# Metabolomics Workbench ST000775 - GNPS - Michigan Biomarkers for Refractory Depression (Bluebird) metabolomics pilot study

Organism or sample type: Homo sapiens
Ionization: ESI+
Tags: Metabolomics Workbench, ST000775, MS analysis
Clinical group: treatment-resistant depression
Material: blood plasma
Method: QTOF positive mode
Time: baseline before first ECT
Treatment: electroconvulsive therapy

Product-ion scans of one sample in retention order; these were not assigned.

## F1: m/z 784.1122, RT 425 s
    124.999 : 2
    184.073 : 100
    185.076 : 5
    780.552 : 3
    782.566 : 2

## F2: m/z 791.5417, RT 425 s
    184.073 : 48
    185.076 : 13
    186.077 : 15
    187.079 : 4
    606.555 : 22
    625.519 : 5
    628.546 : 6
    650.519 : 28
    733.563 : 5
    733.607 : 6
    737.509 : 5
    748.491 : 12
    749.516 : 7
    774.598 : 39
    777.616 : 4
    786.595 : 47
    787.601 : 7
    791.534 : 100

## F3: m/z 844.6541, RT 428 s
    184.073 : 11
    786.597 : 100
    844.647 : 18

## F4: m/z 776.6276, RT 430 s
    184.073 : 87
    185.076 : 22
    186.077 : 8
    294.318 : 3
    307.301 : 4
    385.273 : 100
    387.289 : 11
    390.276 : 6
    392.291 : 42
    508.278 : 6
    635.537 : 35
    718.571 : 20
    758.548 : 4
    774.101 : 3

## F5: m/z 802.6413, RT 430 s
    184.073 : 23
    744.588 : 100
    774.597 : 3
    775.597 : 3

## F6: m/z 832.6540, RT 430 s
    184.073 : 14
    649.513 : 6
    773.504 : 8
    774.598 : 100
    812.612 : 3

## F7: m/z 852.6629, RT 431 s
    184.073 : 11
    794.602 : 100
    852.652 : 20

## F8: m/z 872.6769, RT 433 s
    184.073 : 12
    185.076 : 2
    813.616 : 12
    814.620 : 100

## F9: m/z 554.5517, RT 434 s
    252.269 : 2
    253.270 : 4
    264.268 : 25
    265.271 : 38
    266.275 : 21
    282.280 : 3
    283.281 : 5
    284.286 : 3
    506.514 : 2
    518.518 : 11
    534.526 : 3
    536.530 : 100

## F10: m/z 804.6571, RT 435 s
    184.073 : 14
    253.089 : 2
    746.603 : 100
    804.653 : 16

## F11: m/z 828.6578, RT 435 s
    184.073 : 15
    770.603 : 100
    828.648 : 30

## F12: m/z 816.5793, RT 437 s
    184.073 : 19
    633.519 : 5
    757.509 : 33
    758.568 : 100

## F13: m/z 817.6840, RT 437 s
    184.074 : 32
    465.343 : 9
    758.514 : 4
    759.555 : 5
    759.633 : 100
    799.658 : 2
    817.678 : 57

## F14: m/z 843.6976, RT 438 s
    184.074 : 19
    784.535 : 3
    785.579 : 5
    785.650 : 100
    843.698 : 13

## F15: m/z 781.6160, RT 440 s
    184.074 : 2
    598.551 : 11
    612.535 : 1
    639.572 : 1
    640.571 : 6
    722.542 : 20
    779.106 : 1
    781.612 : 100

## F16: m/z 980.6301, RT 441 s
    184.074 : 13
    785.649 : 7
    786.627 : 100
    980.643 : 22

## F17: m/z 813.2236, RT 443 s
    125.000 : 4
    184.074 : 100
    185.077 : 20
    186.078 : 4
    794.664 : 2
    795.666 : 2

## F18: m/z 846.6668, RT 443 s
    184.074 : 12
    788.611 : 100
    846.657 : 20

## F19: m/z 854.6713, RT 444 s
    184.074 : 12
    796.618 : 100
    854.671 : 14

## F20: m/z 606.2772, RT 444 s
    215.142 : 15
    216.146 : 11
    223.052 : 34
    224.055 : 18
    241.062 : 10
    271.205 : 32
    272.209 : 39
    279.115 : 100
    280.118 : 82
    297.125 : 15
    298.129 : 12
    335.177 : 61
    336.181 : 78
    343.085 : 12
    344.088 : 11
    361.094 : 7
    494.194 : 19
    550.256 : 29

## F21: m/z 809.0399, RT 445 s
    146.982 : 3
    184.072 : 100
    624.567 : 10
    625.501 : 4
    625.527 : 4
    625.574 : 32
    667.555 : 15
    748.555 : 3
    749.523 : 6
    749.550 : 40
    750.545 : 13
    787.585 : 2
    788.559 : 4
    788.614 : 99
    789.612 : 30
    789.669 : 2
    790.603 : 11
    807.535 : 3

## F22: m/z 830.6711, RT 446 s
    184.073 : 14
    772.618 : 100
    830.667 : 25

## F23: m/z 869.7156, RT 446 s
    184.073 : 17
    811.578 : 2
    811.664 : 100
    869.716 : 14

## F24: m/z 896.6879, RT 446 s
    184.073 : 10
    838.630 : 100
    896.678 : 24

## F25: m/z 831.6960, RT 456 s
    184.074 : 33
    773.648 : 77
    831.692 : 100

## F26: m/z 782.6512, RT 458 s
    184.073 : 100
    262.252 : 17
    483.366 : 4
    577.518 : 7
    584.576 : 11
    599.500 : 14
    599.556 : 4
    602.582 : 40
    620.590 : 6
    641.578 : 10
    723.506 : 27
    764.636 : 82

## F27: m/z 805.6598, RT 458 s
    184.073 : 16
    185.079 : 1
    622.490 : 1
    622.598 : 1
    664.566 : 2
    746.480 : 1
    746.605 : 4
    747.604 : 29
    773.660 : 1
    774.651 : 1
    788.612 : 2
    789.613 : 2
    796.638 : 1
    799.663 : 1
    800.663 : 1
    805.664 : 100

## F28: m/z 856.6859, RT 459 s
    184.073 : 11
    796.637 : 3
    798.634 : 100

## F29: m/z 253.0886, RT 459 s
    59.063 : 40
    88.938 : 2
    116.968 : 69
    134.979 : 5
    152.988 : 2
    195.037 : 100
    253.092 : 10

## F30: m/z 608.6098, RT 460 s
    59.063 : 15
    283.260 : 5
    310.309 : 4
    311.260 : 5
    339.297 : 3
    383.133 : 5
    384.144 : 12
    439.210 : 4
    440.212 : 19
    440.229 : 4
    495.261 : 13
    496.266 : 52
    550.561 : 4
    552.333 : 26
    552.357 : 11
    573.488 : 9
    573.513 : 5
    608.604 : 100

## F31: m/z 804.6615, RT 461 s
    184.073 : 42
    185.076 : 7
    186.077 : 2
    387.288 : 2
    621.483 : 3
    624.616 : 6
    641.623 : 4
    642.629 : 15
    663.568 : 4
    745.471 : 4
    746.599 : 100
    786.601 : 3
    787.613 : 2
    799.672 : 3

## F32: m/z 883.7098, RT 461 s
    184.073 : 12
    824.640 : 4
    825.660 : 100
    883.710 : 17

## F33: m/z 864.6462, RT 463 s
    184.073 : 15
    195.039 : 1
    638.577 : 3
    762.586 : 1
    806.566 : 39
    864.643 : 100

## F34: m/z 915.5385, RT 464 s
    59.063 : 4
    195.035 : 10
    253.089 : 32
    721.503 : 100
    857.485 : 7
    915.526 : 8

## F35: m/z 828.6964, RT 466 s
    184.074 : 38
    264.267 : 6
    282.281 : 4
    318.296 : 3
    618.602 : 4
    630.606 : 15
    647.620 : 5
    648.625 : 50
    666.636 : 100
    768.517 : 12
    770.602 : 46
    776.588 : 5
    795.678 : 6
    810.671 : 59
    813.650 : 3
    813.688 : 10
    820.673 : 4
    821.662 : 4

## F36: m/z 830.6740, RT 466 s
    184.073 : 14
    385.272 : 9
    446.339 : 5
    689.583 : 3
    772.615 : 100
    830.670 : 23

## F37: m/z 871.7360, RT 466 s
    184.074 : 18
    813.678 : 100
    871.731 : 13

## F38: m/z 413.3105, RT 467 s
    118.918 : 3
    136.929 : 3
    148.885 : 5
    162.948 : 22
    180.953 : 2
    219.028 : 2
    222.027 : 6
    232.981 : 19
    250.991 : 2
    251.006 : 3
    264.271 : 16
    281.193 : 1
    293.002 : 30
    294.223 : 2
    311.016 : 8
    353.016 : 8
    404.306 : 30
    413.315 : 100

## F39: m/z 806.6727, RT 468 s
    184.073 : 24
    386.282 : 4
    387.282 : 3
    665.575 : 6
    748.616 : 100

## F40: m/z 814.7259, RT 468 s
    86.098 : 3
    125.000 : 7
    184.073 : 100
    185.076 : 42
    796.674 : 20
    812.068 : 12

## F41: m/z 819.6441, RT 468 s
    184.073 : 46
    185.077 : 6
    504.841 : 2
    586.594 : 3
    604.596 : 6
    612.603 : 6
    630.609 : 6
    636.629 : 5
    640.617 : 3
    740.538 : 2
    760.602 : 15
    761.587 : 100
    790.113 : 12
    814.682 : 7
    816.977 : 2
    817.069 : 2

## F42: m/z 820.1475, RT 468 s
    184.073 : 5
    586.587 : 1
    587.581 : 1
    587.609 : 1
    604.601 : 2
    605.603 : 1
    612.617 : 2
    613.599 : 1
    630.627 : 3
    631.620 : 2
    728.608 : 1
    760.599 : 1
    761.531 : 1
    761.583 : 3
    762.595 : 9
    790.612 : 7
    813.688 : 1
    820.150 : 100

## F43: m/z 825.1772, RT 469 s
    184.074 : 66
    185.075 : 4
    652.593 : 20
    653.604 : 13
    776.589 : 33
    777.593 : 24
    796.672 : 2
    813.684 : 100
    814.685 : 99
    815.689 : 2
    819.646 : 2
    822.004 : 2
    825.171 : 27

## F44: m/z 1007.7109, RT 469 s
    184.073 : 12
    813.681 : 100
    1007.708 : 20

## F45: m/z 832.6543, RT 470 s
    184.073 : 13
    670.631 : 2
    774.633 : 100
    832.662 : 57

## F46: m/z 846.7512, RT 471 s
    184.074 : 18
    185.077 : 2
    787.664 : 8
    788.663 : 100

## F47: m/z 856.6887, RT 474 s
    184.074 : 13
    385.272 : 8
    472.353 : 5
    715.596 : 3
    798.633 : 100

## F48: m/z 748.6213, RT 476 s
    184.073 : 17
    607.562 : 45
    748.612 : 100

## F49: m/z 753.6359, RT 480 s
    59.063 : 4
    295.195 : 3
    321.211 : 22
    339.216 : 2
    361.278 : 3
    362.273 : 5
    377.235 : 4
    426.324 : 4
    620.495 : 2
    633.478 : 46
    633.541 : 2
    693.497 : 100
    694.504 : 12
    695.502 : 2
    695.578 : 2
    723.581 : 21
    724.089 : 3
    753.626 : 68

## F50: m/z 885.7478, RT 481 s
    184.073 : 13
    826.663 : 2
    827.691 : 100
    885.741 : 13

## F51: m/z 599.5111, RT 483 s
    59.063 : 23
    231.094 : 4
    314.271 : 1
    326.281 : 1
    340.293 : 1
    510.417 : 13
    564.515 : 3
    599.512 : 100

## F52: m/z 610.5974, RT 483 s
    59.063 : 22
    267.000 : 4
    311.253 : 12
    313.270 : 23
    313.287 : 5
    337.275 : 36
    339.295 : 19
    355.082 : 3
    356.070 : 3
    370.358 : 14
    371.356 : 5
    552.559 : 11
    575.499 : 100

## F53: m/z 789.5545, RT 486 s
    116.968 : 3
    125.000 : 2
    184.073 : 100
    185.077 : 12
    186.079 : 4
    195.036 : 66
    787.071 : 2
    787.130 : 3
    789.556 : 14

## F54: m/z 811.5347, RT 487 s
    184.073 : 73
    185.076 : 5
    217.017 : 23
    262.254 : 13
    263.257 : 5
    264.269 : 3
    612.595 : 4
    613.605 : 11
    617.505 : 72
    628.594 : 5
    630.614 : 8
    631.618 : 33
    649.625 : 5
    670.621 : 4
    752.546 : 4
    752.583 : 16
    793.671 : 100
    811.540 : 30

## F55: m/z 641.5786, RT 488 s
    339.289 : 11
    340.293 : 29
    341.296 : 33
    342.298 : 18
    604.539 : 5
    605.539 : 4
    606.541 : 100
    624.554 : 8
    641.579 : 52

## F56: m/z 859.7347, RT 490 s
    184.074 : 17
    801.681 : 100
    859.727 : 20

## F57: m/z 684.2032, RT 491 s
    147.066 : 1
    207.032 : 2
    221.085 : 5
    266.999 : 2
    281.051 : 3
    295.104 : 1
    324.986 : 1
    341.018 : 16
    355.070 : 11
    359.029 : 1
    400.983 : 2
    415.039 : 1
    429.089 : 27
    445.125 : 1
    474.997 : 1
    489.059 : 1
    651.136 : 1
    684.201 : 100

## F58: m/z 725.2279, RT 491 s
    59.063 : 15
    324.903 : 2
    427.012 : 6
    427.032 : 2
    445.027 : 5
    448.991 : 3
    542.493 : 1
    603.027 : 10
    621.037 : 26
    621.081 : 3
    641.442 : 1
    643.529 : 30
    665.003 : 1
    665.027 : 2
    665.497 : 6
    666.479 : 4
    666.499 : 1
    725.227 : 100

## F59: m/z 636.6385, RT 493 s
    59.064 : 21
    250.253 : 2
    264.269 : 7
    265.254 : 2
    282.283 : 1
    337.277 : 12
    339.286 : 11
    430.377 : 4
    489.435 : 2
    560.559 : 2
    578.558 : 2
    601.509 : 33
    601.550 : 3
    618.609 : 14
    618.640 : 3
    619.512 : 5
    619.544 : 6
    636.639 : 100

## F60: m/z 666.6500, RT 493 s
    59.063 : 4
    264.272 : 5
    280.262 : 3
    282.279 : 6
    300.286 : 5
    311.295 : 6
    318.302 : 3
    339.286 : 5
    340.291 : 5
    341.291 : 2
    366.309 : 5
    367.313 : 3
    368.322 : 4
    369.350 : 23
    630.614 : 11
    631.556 : 29
    648.627 : 100
    649.563 : 10

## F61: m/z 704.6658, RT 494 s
    59.063 : 13
    184.073 : 4
    185.079 : 1
    262.251 : 1
    264.269 : 1
    610.603 : 1
    628.598 : 5
    646.603 : 1
    702.437 : 1
    704.663 : 100

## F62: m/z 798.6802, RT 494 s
    250.252 : 3
    264.268 : 22
    282.280 : 2
    600.604 : 13
    602.620 : 2
    618.615 : 47
    636.626 : 6
    780.667 : 100
    798.674 : 53

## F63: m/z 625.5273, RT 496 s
    59.063 : 15
    195.034 : 11
    207.048 : 2
    221.085 : 5
    237.083 : 18
    295.104 : 2
    296.101 : 5
    372.045 : 2
    430.385 : 1
    431.111 : 6
    444.138 : 1
    567.368 : 6
    589.576 : 2
    590.518 : 6
    607.609 : 9
    608.207 : 6
    608.585 : 3
    625.530 : 100

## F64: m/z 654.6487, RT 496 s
    59.063 : 20
    59.089 : 1
    60.068 : 1
    327.280 : 1
    339.297 : 2
    340.284 : 1
    354.303 : 1
    581.246 : 2
    596.595 : 3
    619.512 : 1
    619.542 : 1
    619.570 : 4
    636.619 : 6
    637.307 : 6
    637.584 : 3
    654.646 : 100

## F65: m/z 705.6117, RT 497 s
    59.063 : 32
    184.073 : 12
    185.075 : 3
    629.598 : 6
    647.524 : 1
    647.614 : 5
    670.541 : 2
    705.605 : 100

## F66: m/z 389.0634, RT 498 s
    116.968 : 25
    134.979 : 4
    152.988 : 2
    195.036 : 100
    371.053 : 22
    389.064 : 7

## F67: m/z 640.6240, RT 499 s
    59.063 : 2
    195.036 : 7
    253.092 : 3
    264.271 : 2
    282.278 : 4
    300.295 : 3
    318.301 : 3
    339.289 : 4
    340.293 : 5
    341.299 : 6
    371.053 : 9
    389.065 : 5
    565.083 : 5
    604.600 : 4
    605.541 : 26
    622.611 : 42
    623.540 : 3
    640.622 : 100

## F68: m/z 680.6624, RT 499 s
    59.062 : 11
    427.000 : 3
    427.023 : 4
    439.210 : 5
    495.263 : 19
    551.329 : 21
    565.528 : 3
    603.029 : 2
    607.391 : 24
    621.039 : 10
    621.075 : 4
    663.449 : 100
    663.552 : 3
    680.660 : 49

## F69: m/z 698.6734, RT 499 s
    59.064 : 7
    59.071 : 2
    282.279 : 4
    369.362 : 11
    441.229 : 6
    640.588 : 4
    698.675 : 100

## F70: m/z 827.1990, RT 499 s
    184.073 : 60
    185.075 : 2
    654.615 : 16
    655.617 : 11
    778.600 : 36
    779.608 : 30
    815.697 : 100
    815.774 : 2
    816.700 : 96
    817.692 : 3

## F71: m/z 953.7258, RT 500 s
    59.061 : 5
    184.073 : 20
    195.040 : 2
    253.091 : 4
    339.301 : 4
    758.549 : 2
    758.595 : 10
    759.571 : 100
    759.626 : 12
    837.647 : 4
    837.678 : 6
    850.678 : 4
    893.658 : 6
    895.684 : 28
    895.716 : 18
    953.737 : 72

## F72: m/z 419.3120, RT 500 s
    57.072 : 8
    59.066 : 13
    71.088 : 28
    85.103 : 31
    104.108 : 6
    116.969 : 42
    127.152 : 47
    149.023 : 100
    149.036 : 31
    167.038 : 11
    184.073 : 68
    195.038 : 39
    314.985 : 60
    315.010 : 10
    359.024 : 95
    361.232 : 32

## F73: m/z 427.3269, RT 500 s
    86.099 : 2
    118.918 : 1
    136.932 : 1
    162.946 : 13
    180.957 : 4
    184.075 : 3
    222.019 : 4
    232.983 : 1
    240.030 : 2
    264.268 : 10
    286.693 : 1
    308.218 : 2
    324.320 : 2
    376.401 : 2
    404.309 : 1
    418.322 : 22
    418.821 : 4
    427.327 : 100

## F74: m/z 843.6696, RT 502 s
    184.073 : 97
    185.076 : 20
    186.077 : 7
    445.360 : 4
    645.639 : 4
    662.648 : 4
    663.643 : 9
    778.592 : 4
    784.569 : 9
    785.587 : 100
    785.666 : 9
    815.679 : 5
    825.699 : 22
    837.653 : 4
    837.688 : 9
    840.974 : 3
